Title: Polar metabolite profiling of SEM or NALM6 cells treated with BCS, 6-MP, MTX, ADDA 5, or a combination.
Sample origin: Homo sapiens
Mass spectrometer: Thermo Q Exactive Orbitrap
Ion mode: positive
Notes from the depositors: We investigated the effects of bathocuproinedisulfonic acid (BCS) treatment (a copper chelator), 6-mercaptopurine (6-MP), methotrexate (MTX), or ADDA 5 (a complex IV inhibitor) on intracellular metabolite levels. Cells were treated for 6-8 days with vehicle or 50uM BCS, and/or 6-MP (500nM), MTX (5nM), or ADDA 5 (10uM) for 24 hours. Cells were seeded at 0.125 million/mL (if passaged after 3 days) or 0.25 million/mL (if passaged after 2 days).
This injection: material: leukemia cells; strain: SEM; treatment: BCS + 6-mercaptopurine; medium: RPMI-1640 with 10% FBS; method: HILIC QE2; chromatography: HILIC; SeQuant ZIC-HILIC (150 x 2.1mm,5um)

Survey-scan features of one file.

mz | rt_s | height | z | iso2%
483.991 | 756 | 1.5e6 | 1 | 4
505.959 | 757 | 6.6e5 | - | -
621.443 | 757 | 2.0e5 | - | -
546.988 | 757 | 1.5e5 | - | -
993.707 | 759 | 1.5e5 | - | -
383.022 | 760 | 3.0e5 | 1 | -
378.066 | 760 | 2.0e5 | - | -
993.506 | 760 | 1.7e5 | - | -
249.024 | 760 | 1.4e5 | - | -
361.039 | 762 | 6.6e5 | 1 | -
709.933 | 762 | 5.2e5 | - | -
710.220 | 762 | 3.6e5 | - | -
621.317 | 762 | 2.1e5 | - | -
266.050 | 762 | 1.5e5 | - | -
284.060 | 762 | 1.3e5 | - | -
335.071 | 763 | 2.2e5 | - | -
342.043 | 763 | 1.7e5 | - | -
709.647 | 763 | 1.7e5 | - | -
993.305 | 763 | 1.3e5 | - | -
148.060 | 765 | 1.1e6 | 1 | -
168.034 | 765 | 5.9e5 | - | -
710.077 | 765 | 4.2e5 | - | -
289.066 | 765 | 3.9e5 | 1 | -
248.040 | 765 | 3.5e5 | - | -
288.082 | 765 | 3.5e5 | - | -
159.040 | 765 | 3.4e5 | - | -
245.077 | 765 | 2.9e5 | - | -
611.178 | 765 | 1.9e5 | 1 | -
189.160 | 765 | 1.6e5 | - | -
485.172 | 765 | 1.3e5 | - | -
88.039 | 765 | 1.3e5 | - | -
633.160 | 766 | 8.2e5 | 1 | -
344.049 | 766 | 6.3e5 | 1 | 6
402.024 | 766 | 4.6e5 | 1 | -
828.089 | 766 | 3.5e5 | 2 | -
136.039 | 766 | 2.2e5 | - | -
185.056 | 766 | 2.1e5 | - | -
993.907 | 766 | 1.6e5 | - | -
766.853 | 766 | 1.3e5 | - | -
709.790 | 768 | 3.6e5 | - | -
